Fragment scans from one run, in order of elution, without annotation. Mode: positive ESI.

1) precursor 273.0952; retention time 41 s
{273.094 | 100%; 130.123 | 11%; 69.034 | 9%; 71.049 | 8%; 83.049 | 7%; 70.065 | 7%; 207.043 | 7%; 255.050 | 7%; 101.060 | 5%; 115.054 | 5%}

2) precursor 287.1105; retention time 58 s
{287.110 | 100%; 144.138 | 13%; 144.102 | 8%; 238.174 | 6%; 149.095 | 5%}

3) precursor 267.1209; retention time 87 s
{267.118 | 100%; 96.044 | 12%; 120.081 | 9%; 249.113 | 9%; 98.886 | 8%; 183.113 | 8%; 125.154 | 7%; 244.878 | 7%; 91.913 | 7%; 158.805 | 7%}

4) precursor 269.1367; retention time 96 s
{269.136 | 100%; 119.073 | 14%; 227.022 | 9%; 99.934 | 6%; 194.079 | 5%}

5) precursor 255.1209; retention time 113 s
{255.121 | 100%; 237.041 | 8%}

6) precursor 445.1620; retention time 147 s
{445.160 | 100%; 301.120 | 15%; 383.161 | 13%; 343.130 | 9%; 385.141 | 8%; 179.933 | 5%; 177.888 | 5%; 315.993 | 5%; 158.022 | 4%}

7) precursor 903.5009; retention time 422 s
{173.021 | 100%; 463.245 | 88%; 313.214 | 84%}

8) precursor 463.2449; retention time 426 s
{173.021 | 100%; 313.214 | 91%; 463.245 | 23%}

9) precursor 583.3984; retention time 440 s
{95.086 | 100%; 327.159 | 87%; 243.138 | 85%; 81.070 | 73%; 109.101 | 61%; 57.070 | 61%; 309.149 | 55%; 225.128 | 54%; 71.086 | 51%; 173.096 | 49%}

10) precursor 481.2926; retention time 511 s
{221.042 | 100%; 481.291 | 40%; 226.002 | 7%}

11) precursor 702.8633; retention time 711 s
{226.952 | 100%; 158.964 | 49%; 90.977 | 48%; 362.926 | 13%; 294.939 | 5%}

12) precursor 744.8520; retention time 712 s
{200.952 | 100%; 64.978 | 45%; 336.928 | 24%; 404.914 | 6%; 226.952 | 5%; 90.977 | 5%; 158.964 | 4%}

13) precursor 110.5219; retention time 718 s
{87.004 | 100%; 88.004 | 84%; 97.010 | 27%; 77.999 | 24%; 72.937 | 4%; 90.948 | 4%; 96.009 | 4%; 78.999 | 4%}

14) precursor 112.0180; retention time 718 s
{89.002 | 100%; 70.942 | 77%; 88.952 | 53%; 98.007 | 43%; 106.963 | 13%; 88.004 | 6%}

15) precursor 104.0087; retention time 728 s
{97.008 | 100%; 62.930 | 33%; 78.997 | 15%; 99.003 | 8%; 60.987 | 6%; 58.066 | 5%}

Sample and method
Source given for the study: environmental samples
Instrument: Q Exactive
Sample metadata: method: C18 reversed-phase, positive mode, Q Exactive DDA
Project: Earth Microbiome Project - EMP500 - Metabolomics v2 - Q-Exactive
